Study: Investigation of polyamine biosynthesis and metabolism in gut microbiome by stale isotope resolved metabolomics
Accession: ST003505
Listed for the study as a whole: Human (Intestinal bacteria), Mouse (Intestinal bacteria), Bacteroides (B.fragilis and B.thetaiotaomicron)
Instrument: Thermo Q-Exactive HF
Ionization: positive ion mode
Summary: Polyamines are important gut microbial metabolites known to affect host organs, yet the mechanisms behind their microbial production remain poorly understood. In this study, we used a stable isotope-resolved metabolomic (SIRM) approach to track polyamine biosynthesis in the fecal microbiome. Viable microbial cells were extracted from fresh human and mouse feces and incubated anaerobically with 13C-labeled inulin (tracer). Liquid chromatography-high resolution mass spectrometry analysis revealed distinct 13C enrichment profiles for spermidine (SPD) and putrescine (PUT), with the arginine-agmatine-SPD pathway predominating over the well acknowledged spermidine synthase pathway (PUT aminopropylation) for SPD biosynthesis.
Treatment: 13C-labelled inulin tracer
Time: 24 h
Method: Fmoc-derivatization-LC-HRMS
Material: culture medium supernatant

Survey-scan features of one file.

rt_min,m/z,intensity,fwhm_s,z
8.42,101.0964,1.5e6,5,-
8.42,351.1697,5.2e5,6,1
8.43,114.0915,2.8e6,2,-
8.43,130.1185,6.2e5,5,-
8.44,139.1116,1.6e6,2,-
8.45,104.0497,1.9e6,4,-
8.45,195.0802,5.9e5,7,-
8.46,130.1205,4.9e5,2,-
8.47,89.0601,3.1e6,6,-
8.47,415.2102,9.4e5,5,1
8.47,130.1986,7.3e5,8,-
8.48,130.1549,1.9e6,9,1
8.48,139.1115,1.6e6,20,-
8.48,364.1437,1.4e6,4,1
8.50,130.1543,2.1e6,20,-
8.50,209.0594,2.5e6,5,1
8.50,87.0445,2.4e6,2,-
8.52,385.2300,8.3e5,5,-
8.52,149.0635,7.4e5,2,-
8.53,88.1125,1.8e6,9,-
8.53,384.2265,5.9e5,9,-
8.53,383.2233,8.8e5,8,-
8.53,329.0043,5.5e5,2,-
8.53,327.0076,5.0e5,4,-
8.54,187.1114,2.0e6,7,-
8.54,131.1560,9.9e5,10,-
8.54,143.1428,8.5e5,32,-
8.54,196.0755,5.3e5,5,-
8.54,115.0342,2.0e6,4,-
8.54,381.2167,6.4e5,9,-
8.54,143.1065,6.1e5,4,-
8.56,105.0337,8.1e5,6,-
8.56,91.9865,7.2e5,1,-
8.57,115.0345,2.6e6,5,-
8.57,224.0626,5.9e5,3,-
8.57,295.1153,5.7e5,4,-
8.58,179.0736,1.3e6,7,-
8.58,115.0718,1.2e6,6,-
8.58,115.0323,9.3e5,5,-
8.58,328.1444,8.9e5,6,-
8.58,179.0766,2.8e6,4,-
8.58,212.1064,1.4e6,7,-
8.58,179.0713,8.5e5,4,-
8.58,149.0446,7.0e5,2,-
8.59,91.0394,1.8e6,26,-
8.59,338.1017,5.5e5,2,-
8.59,117.0910,5.2e5,8,-
8.59,160.0238,2.3e6,7,-
8.59,88.0478,1.2e6,3,-
8.59,121.1012,7.6e5,4,-
8.60,573.6613,1.7e6,5,1
8.60,88.1125,1.4e6,3,-
8.60,165.0696,1.2e6,8,-
8.60,756.2742,8.4e5,5,-
8.61,295.2871,1.1e6,7,-
8.61,91.9871,8.0e5,1,-
8.61,565.6726,6.1e5,3,-
8.61,294.1120,3.0e6,7,-
8.61,194.0961,1.7e6,8,1
8.61,92.5310,1.4e6,8,-
8.61,373.3029,7.6e5,6,-
8.62,401.1700,2.6e6,12,-
8.62,761.2302,1.9e6,13,-
8.62,409.0865,1.6e6,3,-
8.62,177.0696,1.2e6,3,-
8.62,574.1633,1.1e6,4,-
8.62,118.0651,8.9e5,3,-
8.62,566.1747,7.0e5,3,-
8.63,131.1646,9.9e5,29,-
8.63,130.1214,5.1e5,2,-
8.63,371.1554,8.2e5,4,-
8.63,417.1918,7.3e5,6,-
8.64,447.3463,5.4e5,3,-
8.65,402.1732,6.6e5,10,-
8.65,85.0653,9.7e5,10,-
8.66,369.9335,7.2e5,4,-
8.66,130.1538,1.6e6,4,-
8.66,118.0652,1.2e6,8,-
8.66,294.1481,6.7e5,4,-
8.66,130.1221,5.5e5,7,-
8.67,79.0548,1.9e6,18,-
8.67,115.1118,1.3e6,52,-
8.67,108.0527,1.0e6,107,-
8.67,145.1221,5.8e5,120,-
8.68,370.1088,1.9e6,2,-
8.68,271.2626,6.2e5,50,-
8.68,299.0786,5.7e5,7,-
8.68,130.1542,1.7e6,4,-
8.68,239.0698,1.2e6,5,1
8.68,762.2337,1.1e6,3,-
8.69,114.0915,2.5e6,2,-
8.71,87.0809,8.8e5,57,-
8.71,300.0602,6.9e5,87,-
8.72,130.1542,2.0e6,3,-
8.72,130.1187,7.3e5,5,-
8.73,102.1280,2.0e6,14,-
8.73,101.0964,1.6e6,18,-
8.73,130.1987,7.2e5,2,-
8.74,130.1543,2.1e6,3,-
8.76,114.0915,2.8e6,3,-
